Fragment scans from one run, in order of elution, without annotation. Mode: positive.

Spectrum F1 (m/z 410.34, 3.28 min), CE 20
strong (>30%): 357.29
medium (5-30%): 339.28 358.29 375.30 410.33

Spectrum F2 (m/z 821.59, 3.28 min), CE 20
strong (>30%): 87.09 89.06 103.08 133.09 147.11 191.13
medium (5-30%): 73.03 87.05 145.13 177.12 416.32 434.34

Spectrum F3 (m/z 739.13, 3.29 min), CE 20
strong (>30%): 89.06 103.08 133.09 147.11 177.12 191.13
medium (5-30%): 87.08 99.08 101.06 101.10 117.10 145.13 161.12 205.15 235.16 349.15 448.31 737.53

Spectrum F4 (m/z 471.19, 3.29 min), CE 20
strong (>30%): 325.12 429.18 471.18
medium (5-30%): 299.15 300.15 326.13 371.17 411.16

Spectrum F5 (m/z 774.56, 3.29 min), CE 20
strong (>30%): 89.06 103.08 133.09 147.11 191.13
medium (5-30%): 73.07 87.05 87.08 101.06 101.10 115.12 131.11 159.14 177.12 774.55

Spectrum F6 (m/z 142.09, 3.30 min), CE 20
strong (>30%): 95.09

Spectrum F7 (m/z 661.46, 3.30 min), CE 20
strong (>30%): 89.06 103.08 133.09 147.11 177.12 191.13 315.14

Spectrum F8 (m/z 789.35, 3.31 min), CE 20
strong (>30%): 89.06 103.08 133.09 147.11 357.29 358.29 786.61
medium (5-30%): 73.03 73.07 87.08 101.10 117.10 159.14 177.12 191.13 205.15 787.61

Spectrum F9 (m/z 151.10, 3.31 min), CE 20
strong (>30%): 89.06 123.09
medium (5-30%): 67.06 93.07

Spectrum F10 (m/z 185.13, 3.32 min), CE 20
strong (>30%): 98.06 126.10
medium (5-30%): 95.09 100.08 123.09 125.11 127.10 143.12 185.13
weak (<5%): 67.06 70.07 79.06 81.07 99.07 105.07 151.08

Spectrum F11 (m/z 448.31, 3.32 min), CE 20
strong (>30%): 309.27 448.31
medium (5-30%): 145.11 229.15 257.18 310.27 337.26 355.27 356.27 373.28 411.25 412.29 415.24 416.32 430.30 431.31
weak (<5%): 227.13 338.26

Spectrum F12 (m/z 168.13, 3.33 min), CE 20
strong (>30%): 89.06
medium (5-30%): 67.06 79.06 81.07 95.09 97.07 107.07 123.09 125.07 133.09 151.10

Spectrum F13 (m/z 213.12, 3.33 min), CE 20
strong (>30%): 89.06 93.07 131.09 149.10 177.10

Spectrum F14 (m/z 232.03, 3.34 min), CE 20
strong (>30%): 110.07 152.08 177.10
medium (5-30%): 85.03 93.07 107.09 135.09 199.10

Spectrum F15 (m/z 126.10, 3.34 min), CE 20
strong (>30%): 70.07 98.06 100.08 126.10

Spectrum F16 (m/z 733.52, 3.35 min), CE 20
strong (>30%): 89.06 103.08 133.09 147.11 191.13
medium (5-30%): 87.05 101.06 101.10 117.09 159.14 177.12 205.15 301.12 367.15 733.53

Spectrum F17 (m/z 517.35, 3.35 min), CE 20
strong (>30%): 464.29 465.29
medium (5-30%): 229.15 339.27 466.29 482.30 485.32 500.31 501.32

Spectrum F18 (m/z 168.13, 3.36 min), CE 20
strong (>30%): 89.06
medium (5-30%): 95.09 107.08 123.08 133.09 151.10
weak (<5%): 67.06 79.06 81.07 90.07 125.07

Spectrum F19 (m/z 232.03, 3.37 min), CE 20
strong (>30%): 93.07 110.07 152.08
medium (5-30%): 107.09 135.09 153.08 163.08 177.10 199.10

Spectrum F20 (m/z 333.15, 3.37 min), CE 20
strong (>30%): 333.15
medium (5-30%): 96.05 101.03 136.08 162.10 174.10 186.10 190.09 255.12 283.11 297.13 301.12 313.13 315.14 331.13

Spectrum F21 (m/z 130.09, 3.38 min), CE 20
strong (>30%): 70.07 84.08 86.10

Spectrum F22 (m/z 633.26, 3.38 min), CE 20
strong (>30%): 299.15 633.27
medium (5-30%): 89.06 133.09 427.16 631.25

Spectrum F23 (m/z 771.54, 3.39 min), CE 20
strong (>30%): 89.06 103.08 133.09 147.11 191.13
medium (5-30%): 87.05 87.08 101.06 101.10 115.12 129.10 145.13 177.12 205.15 377.14

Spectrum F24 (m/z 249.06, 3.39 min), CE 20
strong (>30%): 110.06 149.10 152.08 177.10 195.11 213.12 232.03
medium (5-30%): 95.05 107.09 117.07 131.09 137.06 159.09 178.10

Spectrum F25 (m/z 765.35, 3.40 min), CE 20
strong (>30%): 89.06 103.08 133.09 147.11 177.12 191.13 333.15
medium (5-30%): 73.03 87.05 87.08 101.06 101.10 115.12 117.10 129.10 145.13 448.31 762.75

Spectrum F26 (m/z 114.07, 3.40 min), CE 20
strong (>30%): 114.07

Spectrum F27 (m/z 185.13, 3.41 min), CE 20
strong (>30%): 98.06 126.10
medium (5-30%): 100.08 125.11 127.10 143.12 185.14
weak (<5%): 70.07 95.09 99.07 123.09

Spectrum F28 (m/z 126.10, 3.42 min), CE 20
strong (>30%): 70.07 98.06 100.08 126.10

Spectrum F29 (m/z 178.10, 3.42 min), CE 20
strong (>30%): 114.10
medium (5-30%): 91.06

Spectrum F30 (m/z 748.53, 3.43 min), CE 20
strong (>30%): 89.06 103.08 133.09 147.11 301.13
medium (5-30%): 85.07 87.05 115.12 117.10 161.12 177.12 191.13 235.16 315.14 748.52

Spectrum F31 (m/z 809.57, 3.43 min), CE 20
strong (>30%): 89.06 103.08 133.09 147.11 159.14
medium (5-30%): 87.05 87.08 101.07 101.10 117.10 131.11 161.12 177.12 191.13 333.15 367.14

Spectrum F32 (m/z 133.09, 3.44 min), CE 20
strong (>30%): 86.10

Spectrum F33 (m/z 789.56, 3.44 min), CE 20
strong (>30%): 89.06 103.08 133.09 147.11 191.13
medium (5-30%): 87.08 101.06 101.10 115.12 159.14 161.13 177.12 205.15 357.28 358.29 789.36

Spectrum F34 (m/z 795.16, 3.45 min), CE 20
strong (>30%): 89.06 103.08 133.09 147.11
medium (5-30%): 87.08 101.06 101.10 115.12 117.10 145.13 159.14 161.12 177.12 191.13 205.15 235.16 315.14 333.15

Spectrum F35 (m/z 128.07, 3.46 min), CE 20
strong (>30%): 70.07 98.06 100.08 126.10 128.08

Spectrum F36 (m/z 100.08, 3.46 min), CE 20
strong (>30%): 100.08

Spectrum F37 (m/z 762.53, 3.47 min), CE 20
strong (>30%): 89.06 103.08 133.09 147.11 177.12 333.15
medium (5-30%): 87.05 87.09 101.06 101.10 115.12 117.10 161.12 191.13 205.15 315.14 448.31 762.75

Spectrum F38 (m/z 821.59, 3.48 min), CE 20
strong (>30%): 89.06 101.10 103.08 115.12 133.09 147.11 177.12 448.31
medium (5-30%): 131.11 145.13 191.13 333.15

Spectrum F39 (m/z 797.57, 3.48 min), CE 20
strong (>30%): 87.08 89.06 103.08 133.09 147.11 191.13 315.14
medium (5-30%): 101.10 115.12 117.10 129.10 131.11 145.13 177.12 205.15 301.12 333.15

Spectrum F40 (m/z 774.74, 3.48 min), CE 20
strong (>30%): 89.06 103.08 133.09 147.11
medium (5-30%): 87.05 87.08 101.06 101.10 115.12 159.14 177.12 191.14 205.15 333.15

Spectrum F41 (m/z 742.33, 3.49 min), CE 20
strong (>30%): 89.06 103.08 133.09 147.11 191.13
medium (5-30%): 87.08 101.06 101.10 117.10 131.11 145.13 177.12 205.15 448.32 742.14 742.34

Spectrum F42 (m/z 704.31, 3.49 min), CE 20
strong (>30%): 89.06 103.08 133.09 147.11
medium (5-30%): 101.06 131.11 145.13 177.12 191.13 315.14 704.52

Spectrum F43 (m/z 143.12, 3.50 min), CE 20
strong (>30%): 98.06 118.09 126.10

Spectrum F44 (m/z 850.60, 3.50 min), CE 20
strong (>30%): 89.06 133.09 575.51 576.51 577.53
medium (5-30%): 87.08 101.06 101.10 103.08 115.12 131.11 147.11 159.14 161.12 177.12 333.15 448.31 850.60

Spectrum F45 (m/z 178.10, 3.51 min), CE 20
strong (>30%): 114.10
medium (5-30%): 71.05 100.08 108.05 115.10
weak (<5%): 90.04

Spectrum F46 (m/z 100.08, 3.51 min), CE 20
strong (>30%): 100.08

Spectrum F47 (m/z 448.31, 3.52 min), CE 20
strong (>30%): 309.27 355.27 448.31
medium (5-30%): 145.11 149.14 229.15 257.18 310.27 337.26 356.27 373.28 416.32 430.30 431.31
weak (<5%): 76.04 245.16 338.26 412.29

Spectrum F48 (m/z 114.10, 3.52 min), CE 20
strong (>30%): 70.07 114.10

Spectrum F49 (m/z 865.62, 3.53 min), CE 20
strong (>30%): 87.08 89.06 103.08 117.10 131.11 133.09 147.11 367.15 448.31 603.55 633.27

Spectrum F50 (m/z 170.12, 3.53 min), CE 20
strong (>30%): 89.06
medium (5-30%): 67.06 79.06 81.07 95.09 107.09 123.09 123.10 135.08 151.10

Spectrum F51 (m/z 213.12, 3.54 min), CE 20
strong (>30%): 93.07 177.10

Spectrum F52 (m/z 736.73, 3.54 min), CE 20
strong (>30%): 89.06 103.08 133.09 147.11
medium (5-30%): 87.09 101.06 101.10 131.11 177.12 191.13 448.31

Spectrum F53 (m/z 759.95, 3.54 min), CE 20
strong (>30%): 89.06 103.08 133.09 147.11 191.13
medium (5-30%): 73.07 87.05 101.06 117.10 131.11 145.13 159.14 161.12 177.12 235.16 315.14 416.32 759.55

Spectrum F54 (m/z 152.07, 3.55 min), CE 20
strong (>30%): 82.07 100.08 109.08 128.08
medium (5-30%): 67.03 70.07 89.06 110.06 123.08

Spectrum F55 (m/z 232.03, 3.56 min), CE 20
strong (>30%): 110.07 152.08
medium (5-30%): 81.07 91.06 93.07 107.09 109.07 131.09 135.09 149.10 153.08 153.10 155.08 163.08 177.10 181.09 199.10 232.03

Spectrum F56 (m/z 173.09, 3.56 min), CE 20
strong (>30%): 109.07

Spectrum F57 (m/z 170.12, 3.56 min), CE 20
strong (>30%): 81.07 89.06 93.07 95.09 107.09 123.09 142.09 151.10 153.10

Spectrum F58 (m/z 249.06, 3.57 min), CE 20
strong (>30%): 110.06 152.08 177.10 195.11 213.12 232.03
medium (5-30%): 91.06 95.05 107.09 109.07 111.05 117.07 121.10 131.09 137.06 149.10 153.08 159.09

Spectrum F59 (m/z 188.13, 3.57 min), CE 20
strong (>30%): 81.07 109.07 111.05 137.06 155.08 173.09
medium (5-30%): 79.06 85.03 95.09 123.09 127.08 127.10 130.07

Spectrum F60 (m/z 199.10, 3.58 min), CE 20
strong (>30%): 100.08

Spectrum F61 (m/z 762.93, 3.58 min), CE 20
strong (>30%): 89.06 103.08 133.09 147.11 333.15
medium (5-30%): 87.05 87.08 101.07 101.10 117.10 129.10 145.13 177.12 191.13 235.16 315.14 416.32 448.32

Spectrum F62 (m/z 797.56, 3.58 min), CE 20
strong (>30%): 89.06 103.08 133.09 147.11
medium (5-30%): 73.03 87.08 101.06 101.10 115.12 145.13 159.15 177.12 191.13 315.14 448.32

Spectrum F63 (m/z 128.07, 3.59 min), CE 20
strong (>30%): 70.07 82.07 84.08 100.08 110.06

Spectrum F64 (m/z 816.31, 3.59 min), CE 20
strong (>30%): 89.06 133.09 299.15 333.15 585.28
medium (5-30%): 87.08 101.10 103.08 115.12 117.10 145.13 147.11 177.12 191.14 300.15 367.15 583.26 586.28

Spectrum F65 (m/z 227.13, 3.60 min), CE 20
strong (>30%): 81.07 95.09 123.09

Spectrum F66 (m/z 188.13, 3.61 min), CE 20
strong (>30%): 81.07 109.07 137.07 155.08 173.09
medium (5-30%): 67.06 95.09 107.09 111.05 127.08 130.07

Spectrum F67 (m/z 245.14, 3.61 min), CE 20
strong (>30%): 81.07 95.09 123.09 177.10 195.11
medium (5-30%): 79.06 95.05 105.07 113.06 141.06 141.10 149.10 151.08 152.08 159.09 169.09 187.10 213.12

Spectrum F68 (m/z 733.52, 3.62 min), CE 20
strong (>30%): 89.06 103.08 133.09 147.11 177.12 191.13
medium (5-30%): 87.05 87.08 101.06 115.12 117.10 129.10 145.13 205.15 733.33 733.53

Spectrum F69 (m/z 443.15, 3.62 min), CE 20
strong (>30%): 443.15

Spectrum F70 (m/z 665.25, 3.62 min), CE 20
strong (>30%): 89.06 103.08 133.09 315.14 665.26
medium (5-30%): 117.10 147.11 152.08 177.12 315.11 333.11 443.15 461.16 529.22 530.21 587.22 647.25 648.25

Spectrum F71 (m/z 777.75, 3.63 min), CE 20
strong (>30%): 89.06 103.08 133.09 147.11 177.12 333.15
medium (5-30%): 73.07 87.05 87.08 101.06 101.10 129.10 159.14 161.12 191.13 205.15 235.16 777.55

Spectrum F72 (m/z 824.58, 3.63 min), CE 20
strong (>30%): 87.08 89.06 101.06 103.08 133.09 147.11 191.13 448.31
medium (5-30%): 87.05 101.10 115.12 159.14 177.12 205.15 434.33 549.50

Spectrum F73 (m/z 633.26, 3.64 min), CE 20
strong (>30%): 633.26
medium (5-30%): 89.06 133.09 299.15 427.16 631.25

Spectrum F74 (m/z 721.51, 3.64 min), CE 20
strong (>30%): 89.06 103.08 133.09 147.11
medium (5-30%): 73.07 87.05 87.08 101.10 115.12 145.13 177.12 191.13 205.15 333.15 471.18

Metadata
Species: Homo sapiens
Mass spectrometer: Bruker Impact II QqTOF
Study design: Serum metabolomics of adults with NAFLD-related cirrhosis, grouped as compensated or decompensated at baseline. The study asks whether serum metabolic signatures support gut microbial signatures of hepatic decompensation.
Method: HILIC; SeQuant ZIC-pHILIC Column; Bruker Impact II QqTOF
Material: serum
Clinical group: compensated NAFLD-related cirrhosis
Sample: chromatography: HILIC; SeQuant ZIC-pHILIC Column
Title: Cirrhosis-related metabolomics study
Repository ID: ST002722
